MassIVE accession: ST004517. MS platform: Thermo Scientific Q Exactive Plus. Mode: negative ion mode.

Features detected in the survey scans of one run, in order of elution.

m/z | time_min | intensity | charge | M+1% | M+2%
557.3204 | 13.33 | 2.5e5 | 1 | 24 | -
446.2911 | 13.33 | 2.3e5 | - | - | -
647.3289 | 13.33 | 2.3e5 | 1 | 29 | -
530.3019 | 13.33 | 1.8e5 | 1 | 29 | -
676.3053 | 13.33 | 1.7e5 | 1 | 40 | 8
848.2529 | 13.33 | 1.6e5 | 1 | 34 | -
686.2601 | 13.33 | 1.3e5 | 1 | 30 | 36
465.3224 | 13.34 | 1.5e5 | 1 | 33 | -
789.1928 | 13.35 | 5.8e5 | 1 | 24 | -
317.0489 | 13.35 | 4.2e5 | 1 | 14 | -
828.2053 | 13.35 | 3.3e5 | 1 | 25 | -
790.5831 | 13.35 | 2.3e5 | 1 | 55 | -
478.2940 | 13.35 | 1.8e5 | 1 | 26 | -
431.2204 | 13.35 | 1.0e5 | 1 | 25 | -
845.2424 | 13.36 | 5.6e5 | 1 | 48 | 17
363.2155 | 13.36 | 3.9e5 | 1 | 20 | -
873.2563 | 13.36 | 1.5e5 | 1 | 35 | -
481.3536 | 13.37 | 6.7e5 | - | - | -
614.1229 | 13.37 | 4.0e5 | 1 | 20 | -
678.1355 | 13.39 | 6.6e5 | 1 | 21 | -
566.3466 | 13.39 | 3.6e5 | 1 | 26 | 5
853.2323 | 13.39 | 1.7e5 | 1 | 31 | -
581.0138 | 13.39 | 1.7e5 | - | - | -
729.1326 | 13.39 | 1.3e5 | - | - | -
651.1166 | 13.39 | 1.2e5 | 1 | 21 | 29
571.1396 | 13.39 | 1.2e5 | - | - | -
429.2971 | 13.41 | 4.5e5 | 1 | 23 | -
221.1549 | 13.41 | 2.5e5 | 1 | 16 | -
299.0927 | 13.42 | 3.0e5 | - | - | -
439.2468 | 13.42 | 2.9e5 | 1 | 19 | -
725.3967 | 13.42 | 1.1e5 | - | - | -
635.1520 | 13.43 | 7.7e5 | 1 | 21 | -
561.3280 | 13.43 | 4.4e5 | 1 | 32 | -
742.1480 | 13.43 | 3.8e5 | 1 | 26 | -
674.1630 | 13.43 | 3.0e5 | - | - | -
485.1158 | 13.43 | 2.2e5 | 1 | 28 | 11
373.0453 | 13.43 | 1.5e5 | - | - | -
652.1423 | 13.43 | 1.3e5 | - | - | -
764.1907 | 13.45 | 1.0e6 | 1 | 27 | 5
621.1248 | 13.45 | 4.9e5 | 1 | 35 | -
1197.2755 | 13.45 | 3.6e5 | 1 | 65 | -
517.3535 | 13.45 | 3.3e5 | 1 | 33 | -
471.3478 | 13.45 | 2.7e5 | 1 | 30 | -
339.2541 | 13.45 | 2.0e5 | - | - | -
539.3359 | 13.45 | 1.5e5 | - | - | -
389.1971 | 13.45 | 1.2e5 | - | - | -
645.0260 | 13.45 | 1.1e5 | - | - | -
383.2441 | 13.45 | 1.1e5 | - | - | -
478.2939 | 13.47 | 9.8e5 | 1 | 23 | 3
625.3437 | 13.47 | 1.4e5 | - | - | -
520.2658 | 13.47 | 1.3e5 | - | - | -
793.1682 | 13.47 | 1.3e5 | 1 | 24 | -
715.1288 | 13.47 | 1.0e5 | - | - | -
699.1642 | 13.47 | 6.7e5 | - | - | -
303.2178 | 13.47 | 4.6e5 | 1 | 19 | -
738.1753 | 13.47 | 4.4e5 | 1 | 31 | -
247.1704 | 13.49 | 7.3e5 | 1 | 18 | -
828.2050 | 13.49 | 7.1e5 | 1 | 29 | 5
499.3100 | 13.49 | 5.6e5 | 1 | 29 | 4
243.1966 | 13.49 | 4.6e5 | 1 | 16 | -
806.1836 | 13.49 | 3.3e5 | 1 | 24 | -
716.1552 | 13.49 | 1.6e5 | - | - | -
567.3743 | 13.49 | 1.2e5 | - | - | -
347.2439 | 13.50 | 1.0e6 | 1 | 20 | -
436.2834 | 13.50 | 8.0e5 | - | - | -
479.3226 | 13.50 | 3.4e5 | 1 | 28 | -
365.2309 | 13.50 | 2.4e5 | - | - | -
293.2124 | 13.50 | 2.3e5 | 1 | 22 | -
523.3484 | 13.50 | 2.0e5 | - | - | -
809.2164 | 13.50 | 1.3e5 | 1 | 33 | -
415.2314 | 13.50 | 1.1e5 | - | - | -
462.1807 | 13.50 | 1.0e5 | - | - | -
391.2702 | 13.51 | 8.3e5 | 1 | 20 | 7
435.2964 | 13.51 | 5.3e5 | 1 | 24 | -
802.2111 | 13.51 | 4.5e5 | 1 | 30 | -
634.3336 | 13.51 | 1.7e5 | 1 | 25 | -
605.3572 | 13.51 | 1.6e5 | 1 | 44 | -
853.2322 | 13.53 | 7.9e5 | 1 | 29 | 5
763.1991 | 13.53 | 4.4e5 | - | - | -
892.2454 | 13.53 | 3.7e5 | 1 | 29 | -
870.2234 | 13.53 | 2.1e5 | 1 | 30 | -
780.1901 | 13.53 | 1.9e5 | - | - | -
466.2939 | 13.53 | 1.1e5 | 1 | 27 | -
597.1331 | 13.54 | 4.9e5 | 1 | 20 | 6
537.3284 | 13.54 | 4.7e5 | 1 | 28 | -
636.1436 | 13.54 | 1.3e5 | - | - | -
576.3392 | 13.54 | 1.3e5 | 1 | 31 | -
561.3283 | 13.55 | 8.7e5 | 1 | 27 | 5
373.0454 | 13.55 | 5.3e5 | 1 | 25 | 18
827.2138 | 13.55 | 2.6e5 | - | - | -
307.1226 | 13.55 | 2.5e5 | 1 | 15 | 12
866.2510 | 13.55 | 2.4e5 | 1 | 40 | -
600.3395 | 13.55 | 1.6e5 | 1 | 30 | -
844.2300 | 13.55 | 1.3e5 | - | - | -
625.3443 | 13.56 | 5.0e5 | 1 | 32 | 7
917.2488 | 13.56 | 3.6e5 | 1 | 31 | -
956.2439 | 13.56 | 1.8e5 | 1 | 31 | -
276.1971 | 13.56 | 1.6e5 | - | - | -
934.2400 | 13.56 | 1.2e5 | 1 | 30 | -
661.1454 | 13.58 | 1.2e6 | 1 | 21 | 4
365.2311 | 13.58 | 4.0e5 | 1 | 19 | -
526.3520 | 13.58 | 1.8e5 | 1 | 30 | -
433.2187 | 13.58 | 1.1e5 | - | - | -
700.1563 | 13.59 | 4.0e5 | 1 | 26 | -
981.2462 | 13.59 | 2.2e5 | 1 | 36 | -
930.2673 | 13.59 | 2.0e5 | 1 | 35 | -
678.1357 | 13.59 | 1.9e5 | 1 | 16 | -
891.2540 | 13.59 | 1.7e5 | - | - | -
817.5772 | 13.59 | 1.6e5 | 1 | 47 | 14
168.9868 | 13.59 | 1.3e5 | - | - | -
908.2456 | 13.59 | 1.2e5 | - | - | -
481.2997 | 13.59 | 1.2e5 | 1 | 28 | -
522.2842 | 13.59 | 1.2e5 | 1 | 19 | -
496.3107 | 13.59 | 1.1e5 | 1 | 31 | -
1020.2590 | 13.59 | 1.0e5 | 1 | 28 | -
116.9285 | 13.59 | 1.2e6 | - | - | -
328.2496 | 13.59 | 6.0e5 | 1 | 17 | -
101.9809 | 13.59 | 4.2e5 | - | - | -
645.0267 | 13.59 | 1.4e5 | - | - | -
589.3752 | 13.61 | 1.4e5 | 1 | 42 | -
435.1517 | 13.61 | 1.4e5 | 1 | 28 | -
84.0078 | 13.61 | 1.3e5 | - | - | -
499.3797 | 13.61 | 1.3e5 | - | - | -
725.1579 | 13.61 | 1.3e6 | 1 | 26 | 4
84.0090 | 13.61 | 6.6e5 | - | - | -
764.1911 | 13.61 | 6.2e5 | 1 | 28 | -
405.2762 | 13.61 | 4.8e5 | 1 | 25 | -
538.1791 | 13.61 | 4.6e5 | 1 | 38 | 17
284.2234 | 13.61 | 3.1e5 | 1 | 22 | -
742.1481 | 13.61 | 2.8e5 | - | - | -
471.3481 | 13.61 | 2.4e5 | 1 | 31 | -
356.2365 | 13.61 | 1.7e5 | - | - | -
517.3538 | 13.61 | 1.7e5 | - | - | -
371.0662 | 13.61 | 1.6e5 | - | - | -
539.3360 | 13.61 | 1.3e5 | - | - | -
1045.2615 | 13.61 | 1.2e5 | 1 | 40 | -
383.2554 | 13.61 | 1.2e5 | - | - | -
955.2524 | 13.61 | 1.1e5 | - | - | -
994.2646 | 13.61 | 1.0e5 | - | - | -
285.2437 | 13.63 | 2.9e5 | 1 | 20 | -
384.2758 | 13.63 | 1.3e5 | 1 | 22 | -
466.2938 | 13.63 | 2.9e5 | 1 | 27 | -
465.2861 | 13.63 | 2.9e5 | - | - | -
234.1501 | 13.63 | 1.9e5 | - | - | -
505.3018 | 13.63 | 1.6e5 | 1 | 26 | -
709.0389 | 13.63 | 1.5e5 | 1 | 21 | 58
789.1932 | 13.65 | 8.6e5 | 1 | 25 | 5
499.3102 | 13.65 | 5.8e5 | 1 | 30 | 5
828.2054 | 13.65 | 4.3e5 | 1 | 28 | 5
806.1839 | 13.65 | 2.5e5 | 1 | 25 | -
491.2443 | 13.65 | 1.2e5 | 1 | 32 | -
1143.6082 | 13.65 | 1.1e5 | 1 | 50 | 21
639.2763 | 13.66 | 8.3e5 | 1 | 28 | 6
678.2874 | 13.66 | 3.5e5 | 1 | 30 | 9
251.9482 | 13.66 | 1.6e5 | - | - | -
707.2639 | 13.66 | 1.5e5 | 1 | 33 | -
671.2139 | 13.66 | 1.2e5 | 1 | 34 | 16
853.2322 | 13.67 | 6.8e5 | 1 | 27 | 5
892.2454 | 13.67 | 3.7e5 | 1 | 32 | 4
870.2235 | 13.67 | 2.5e5 | 1 | 25 | -
212.9373 | 13.67 | 1.9e5 | - | - | -
462.2994 | 13.67 | 1.1e5 | 1 | 31 | -
84.0091 | 13.69 | 7.0e5 | - | - | -
917.2485 | 13.69 | 4.2e5 | 1 | 34 | 6
471.3480 | 13.69 | 3.9e5 | 1 | 35 | 6
517.3538 | 13.69 | 3.2e5 | 1 | 34 | 8
956.2436 | 13.69 | 2.3e5 | 1 | 37 | 9
934.2397 | 13.69 | 1.5e5 | 1 | 41 | -
539.3358 | 13.70 | 3.2e5 | - | - | -
554.3463 | 13.70 | 1.8e5 | 1 | 30 | 7
293.2125 | 13.70 | 1.5e5 | 1 | 18 | -
607.3234 | 13.70 | 1.1e5 | 1 | 42 | -
593.3709 | 13.70 | 1.1e5 | 1 | 33 | -
981.2460 | 13.71 | 2.3e5 | 1 | 36 | -
1020.2583 | 13.71 | 1.4e5 | 1 | 35 | -
537.3284 | 13.72 | 3.4e5 | 1 | 27 | -
645.3257 | 13.72 | 1.8e5 | - | - | -
165.0409 | 13.74 | 3.3e5 | - | - | -
1045.2610 | 13.76 | 1.9e5 | 1 | 36 | 9
891.2537 | 13.76 | 1.2e5 | - | - | -
1109.2549 | 13.76 | 1.2e5 | 1 | 44 | -
355.9587 | 13.76 | 1.3e5 | - | - | -
151.9966 | 13.77 | 3.0e5 | 1 | 5 | -
248.9607 | 13.77 | 2.4e5 | 1 | 5 | -
180.9733 | 13.77 | 2.2e5 | - | - | -
287.9716 | 13.77 | 2.0e5 | - | - | -
219.9841 | 13.77 | 1.7e5 | 1 | 7 | -
326.9824 | 13.77 | 1.3e5 | 1 | 11 | -
316.9477 | 13.77 | 1.1e5 | - | - | -
115.9207 | 13.78 | 7.8e5 | - | - | -
491.2440 | 13.80 | 7.8e5 | 1 | 31 | 5
295.2279 | 13.80 | 2.2e5 | 1 | 19 | -
505.3020 | 13.80 | 1.2e5 | 1 | 26 | -
311.2018 | 13.83 | 1.1e6 | 1 | 21 | -
317.2334 | 13.83 | 4.2e5 | 1 | 21 | -
361.2597 | 13.84 | 1.1e6 | 1 | 18 | -
576.3391 | 13.84 | 2.9e5 | 1 | 29 | 5
537.3628 | 13.84 | 2.5e5 | 1 | 25 | -
635.3801 | 13.84 | 1.5e5 | 1 | 43 | -
581.3905 | 13.84 | 1.3e5 | - | - | -
429.2470 | 13.84 | 1.1e5 | - | - | -
405.2860 | 13.86 | 9.0e5 | 1 | 23 | -
537.3284 | 13.86 | 8.9e5 | 1 | 28 | 6
301.1663 | 13.86 | 8.1e5 | 1 | 12 | -
449.3122 | 13.86 | 7.1e5 | 1 | 23 | -
656.2510 | 13.86 | 5.2e5 | 1 | 52 | -
493.3385 | 13.86 | 4.1e5 | 1 | 25 | -
337.1431 | 13.86 | 4.0e5 | - | - | -
342.2652 | 13.86 | 3.6e5 | 1 | 18 | -
593.3698 | 13.86 | 3.5e5 | 1 | 38 | -
339.1399 | 13.86 | 1.7e5 | - | - | -
84.0077 | 13.86 | 1.2e5 | - | - | -
480.3099 | 13.87 | 6.0e5 | 1 | 23 | -
249.1499 | 13.87 | 1.3e5 | - | - | -
917.2487 | 13.87 | 1.3e5 | 1 | 32 | -
853.2324 | 13.87 | 1.1e5 | 1 | 33 | -
507.2729 | 13.88 | 6.1e5 | 1 | 27 | 4
433.2361 | 13.88 | 2.9e5 | 1 | 23 | -
475.3431 | 13.88 | 1.7e5 | 1 | 32 | -
631.3852 | 13.88 | 1.5e5 | 1 | 42 | -
462.1807 | 13.89 | 2.4e5 | 1 | 26 | -
353.2123 | 13.91 | 8.3e5 | 1 | 24 | -
356.1867 | 13.91 | 1.9e5 | 1 | 24 | -
875.6458 | 13.91 | 1.2e5 | 1 | 46 | 13
569.3331 | 13.92 | 1.9e5 | - | - | -
568.3620 | 13.93 | 3.9e5 | 1 | 28 | 5
478.2940 | 13.94 | 5.3e5 | 1 | 26 | -
345.2646 | 13.94 | 3.7e5 | 1 | 19 | -
435.2339 | 13.94 | 3.5e5 | 1 | 19 | -
621.5073 | 13.94 | 3.2e5 | - | - | -
599.5257 | 13.94 | 3.1e5 | - | - | -
413.0944 | 13.94 | 2.9e5 | 1 | 24 | -
406.2575 | 13.94 | 2.8e5 | 1 | 24 | -
384.2756 | 13.94 | 2.6e5 | - | - | -
335.2359 | 13.94 | 2.6e5 | - | - | -
525.3070 | 13.94 | 2.2e5 | 1 | 30 | -
474.2449 | 13.94 | 1.8e5 | 1 | 25 | -
399.1841 | 13.94 | 1.6e5 | 1 | 22 | -
365.2698 | 13.94 | 1.1e5 | 1 | 19 | -
597.2719 | 13.94 | 1.1e5 | 1 | 42 | -
505.2237 | 13.94 | 1.0e5 | 1 | 33 | -
84.0090 | 13.95 | 1.2e6 | - | - | -
727.4122 | 13.95 | 2.9e5 | 1 | 40 | 10
593.3695 | 13.95 | 2.9e5 | 1 | 34 | 10
386.2914 | 13.95 | 1.7e5 | 1 | 30 | -
425.3023 | 13.95 | 1.1e5 | 1 | 27 | -
481.2810 | 13.98 | 3.6e5 | 1 | 27 | -
537.3285 | 13.98 | 2.6e5 | 1 | 31 | 7
483.2425 | 13.98 | 2.1e5 | 1 | 27 | -
576.3391 | 13.98 | 1.3e5 | 1 | 31 | -
389.2700 | 13.98 | 7.4e5 | 1 | 23 | -
342.2651 | 14.00 | 1.1e5 | - | - | -
144.9235 | 14.00 | 5.4e5 | - | - | -
84.0091 | 14.02 | 9.3e5 | - | - | -
437.2546 | 14.02 | 5.4e5 | 1 | 27 | 5
407.2916 | 14.02 | 1.1e6 | 1 | 26 | 4
358.2521 | 14.02 | 4.5e5 | 1 | 22 | 32
563.3438 | 14.02 | 2.2e5 | 1 | 30 | -
548.2974 | 14.02 | 2.1e5 | 1 | 25 | -
385.2710 | 14.02 | 2.0e5 | 1 | 19 | -
587.3081 | 14.02 | 1.3e5 | 1 | 35 | -
597.2720 | 14.04 | 1.6e5 | 1 | 38 | 10
309.1744 | 14.04 | 7.1e5 | 1 | 16 | -
524.2996 | 14.04 | 1.5e5 | - | - | -
677.5239 | 14.04 | 1.1e5 | - | - | -
491.2442 | 14.06 | 5.2e5 | 1 | 33 | 6
393.2285 | 14.08 | 4.7e5 | 1 | 24 | -
297.2437 | 14.08 | 4.0e5 | 1 | 19 | -
607.3859 | 14.08 | 2.6e5 | 1 | 36 | 10
295.2280 | 14.09 | 3.4e5 | 1 | 19 | -
607.3724 | 14.13 | 3.6e5 | 1 | 31 | 6
636.3495 | 14.13 | 2.2e5 | 1 | 28 | 6
349.2021 | 14.15 | 7.5e5 | 1 | 23 | -
220.1470 | 14.15 | 5.8e5 | 1 | 14 | -
363.1816 | 14.15 | 1.1e5 | 1 | 25 | -
84.0091 | 14.16 | 1.1e6 | - | - | -
375.2753 | 14.16 | 2.3e5 | 1 | 22 | -
597.3049 | 14.16 | 1.9e5 | 1 | 31 | 8
447.0641 | 14.18 | 3.3e5 | 1 | 40 | -
419.3015 | 14.18 | 2.7e5 | 1 | 24 | -
339.2153 | 14.18 | 1.4e5 | - | - | -
507.3536 | 14.18 | 1.1e5 | - | - | -
463.3278 | 14.19 | 2.3e5 | 1 | 27 | -
373.1633 | 14.20 | 8.3e5 | 1 | 19 | 2
412.1742 | 14.20 | 3.2e5 | 1 | 26 | -
351.1815 | 14.20 | 1.4e5 | 1 | 23 | -
441.1508 | 14.20 | 1.1e5 | 1 | 23 | -
477.3435 | 14.23 | 2.3e5 | 1 | 29 | -
583.3488 | 14.25 | 1.1e5 | 1 | 30 | -
298.0059 | 14.26 | 2.0e5 | - | - | -
403.2854 | 14.26 | 1.8e5 | 1 | 27 | -
258.9950 | 14.26 | 1.3e5 | - | - | -
152.9782 | 14.26 | 2.1e5 | - | - | -
464.3145 | 14.28 | 5.8e5 | 1 | 21 | 4
313.2749 | 14.28 | 1.9e5 | 1 | 18 | -
539.3223 | 14.28 | 1.1e5 | 1 | 31 | -
191.0076 | 14.29 | 6.1e5 | 1 | 7 | -
101.9809 | 14.29 | 4.3e5 | - | - | -
356.1868 | 14.29 | 2.3e5 | 1 | 23 | -
124.0016 | 14.29 | 1.3e6 | 1 | 3 | -
84.9907 | 14.29 | 8.6e5 | - | - | -
483.2729 | 14.29 | 5.7e5 | 1 | 24 | -
312.2545 | 14.29 | 1.4e5 | 1 | 18 | -
80.0118 | 14.29 | 1.1e5 | - | - | -
524.2995 | 14.30 | 9.4e5 | 1 | 26 | 5
106.0410 | 14.32 | 2.7e5 | - | - | -
495.2962 | 14.32 | 1.2e5 | 1 | 32 | -
481.2994 | 14.32 | 3.8e5 | 1 | 31 | -
399.2753 | 14.32 | 1.2e5 | 1 | 25 | -
389.2467 | 14.33 | 1.5e5 | 1 | 26 | 31
606.2416 | 14.33 | 1.5e5 | 1 | 44 | 17
491.2443 | 14.34 | 1.0e6 | 1 | 33 | 6
585.2722 | 14.36 | 1.3e5 | 1 | 33 | -
334.2522 | 14.37 | 2.1e5 | 1 | 17 | 30
491.2779 | 14.37 | 1.7e5 | 1 | 26 | -
377.1428 | 14.37 | 1.6e5 | 1 | 26 | -
409.2363 | 14.37 | 4.8e5 | 1 | 21 | 5
344.2809 | 14.37 | 2.7e5 | 1 | 23 | -
383.2918 | 14.37 | 1.2e5 | 1 | 20 | -
451.2704 | 14.38 | 1.3e5 | 1 | 29 | -
173.9785 | 14.40 | 1.9e5 | 1 | 6 | -
351.2031 | 14.40 | 6.4e5 | 1 | 17 | 8
305.1976 | 14.40 | 1.1e5 | - | - | -
390.2141 | 14.40 | 1.0e5 | 1 | 20 | -
298.0059 | 14.41 | 2.1e5 | 1 | 10 | -
547.3494 | 14.41 | 1.1e5 | 1 | 29 | -
339.2155 | 14.42 | 1.3e5 | 1 | 18 | -
84.9907 | 14.43 | 8.5e5 | - | - | -
623.4166 | 14.43 | 1.4e5 | 1 | 41 | -
285.2437 | 14.46 | 3.0e5 | 1 | 18 | -
407.2440 | 14.46 | 1.5e5 | 1 | 18 | -
589.3033 | 14.49 | 6.9e5 | 1 | 36 | 8
539.1350 | 14.50 | 1.0e6 | 1 | 34 | 7
106.0411 | 14.50 | 7.8e5 | - | - | -
270.9429 | 14.50 | 2.4e5 | 1 | 11 | -
582.5105 | 14.50 | 1.7e5 | 1 | 41 | 9
621.5213 | 14.50 | 1.6e5 | 1 | 38 | 10
611.2850 | 14.50 | 1.2e5 | 1 | 42 | 8
98.9392 | 14.50 | 1.1e5 | - | - | -
169.0256 | 14.51 | 9.8e5 | 1 | 6 | 1
116.9209 | 14.51 | 2.9e5 | - | - | -
327.1271 | 14.51 | 2.2e5 | 1 | 14 | -
327.2332 | 14.51 | 2.1e5 | 1 | 28 | -
132.8679 | 14.51 | 1.3e5 | - | - | -
487.1137 | 14.52 | 1.6e5 | 1 | 34 | -
526.1247 | 14.52 | 1.5e5 | 1 | 43 | 26
370.2964 | 14.55 | 2.5e5 | 1 | 21 | -
587.2877 | 14.55 | 1.6e5 | - | - | -
285.2437 | 14.55 | 1.1e5 | - | - | -
106.0411 | 14.56 | 5.9e5 | - | - | -
298.0059 | 14.58 | 2.0e5 | - | - | -
491.2440 | 14.59 | 3.2e5 | 1 | 32 | 6
163.1127 | 14.59 | 1.6e5 | - | - | -
251.9482 | 14.59 | 1.4e5 | - | - | -
297.2436 | 14.59 | 1.1e5 | 1 | 17 | -
424.2495 | 14.59 | 1.0e5 | 1 | 32 | -
144.9235 | 14.60 | 7.4e5 | - | - | -
353.2004 | 14.60 | 3.1e5 | 1 | 19 | 4
497.2182 | 14.60 | 1.3e5 | 1 | 25 | -
473.3121 | 14.61 | 1.1e5 | 1 | 25 | -
106.0410 | 14.62 | 5.9e5 | - | - | -
412.2858 | 14.63 | 1.4e5 | 1 | 30 | -
426.3015 | 14.64 | 2.3e5 | 1 | 31 | -
106.0410 | 14.66 | 4.9e5 | - | - | -
303.2330 | 14.66 | 1.3e5 | 1 | 22 | -
116.9285 | 14.67 | 6.0e5 | - | - | -
639.4954 | 14.70 | 2.2e5 | - | - | -
392.3172 | 14.70 | 1.5e5 | 1 | 27 | -
106.0411 | 14.73 | 4.9e5 | - | - | -
585.3437 | 14.73 | 1.3e5 | 1 | 37 | -
607.3855 | 14.74 | 9.5e5 | 1 | 37 | 8
692.4017 | 14.74 | 1.3e5 | 1 | 37 | -
144.9235 | 14.75 | 9.6e5 | - | - | -
106.0411 | 14.77 | 4.5e5 | - | - | -
183.9345 | 14.77 | 2.9e5 | - | - | -
471.3328 | 14.79 | 5.2e5 | 1 | 27 | 5
132.8679 | 14.79 | 1.7e5 | - | - | -
231.9318 | 14.80 | 7.4e5 | - | - | -
379.1583 | 14.80 | 4.4e5 | 1 | 22 | 3
279.2331 | 14.80 | 3.2e5 | 1 | 20 | -
101.9338 | 14.80 | 3.0e5 | 1 | 5 | -
99.9258 | 14.80 | 2.7e5 | 1 | 6 | 3
377.2730 | 14.80 | 2.7e5 | 1 | 22 | -
586.5054 | 14.80 | 1.7e5 | 1 | 39 | 7
134.8947 | 14.80 | 1.7e5 | - | - | -
187.9420 | 14.80 | 1.4e5 | - | - | -
523.3411 | 14.80 | 1.2e5 | 1 | 30 | -
98.9392 | 14.80 | 1.2e5 | - | - | -
398.1322 | 14.80 | 1.1e5 | 1 | 27 | 34
265.1481 | 14.80 | 1.0e5 | 1 | 11 | -
116.9209 | 14.81 | 3.7e5 | 1 | 6 | 11
145.9237 | 14.81 | 2.1e5 | 1 | 9 | -
113.9262 | 14.81 | 1.6e5 | - | - | -
169.0256 | 14.82 | 5.9e5 | - | - | -
455.3529 | 14.86 | 1.1e5 | 1 | 35 | -
625.5162 | 14.87 | 1.7e5 | 1 | 38 | 8
397.2266 | 14.88 | 1.7e5 | 1 | 22 | 4
606.2414 | 14.89 | 6.2e5 | 1 | 43 | 19
503.2143 | 14.89 | 1.3e5 | 1 | 34 | -
354.3015 | 14.89 | 1.2e5 | 1 | 25 | -
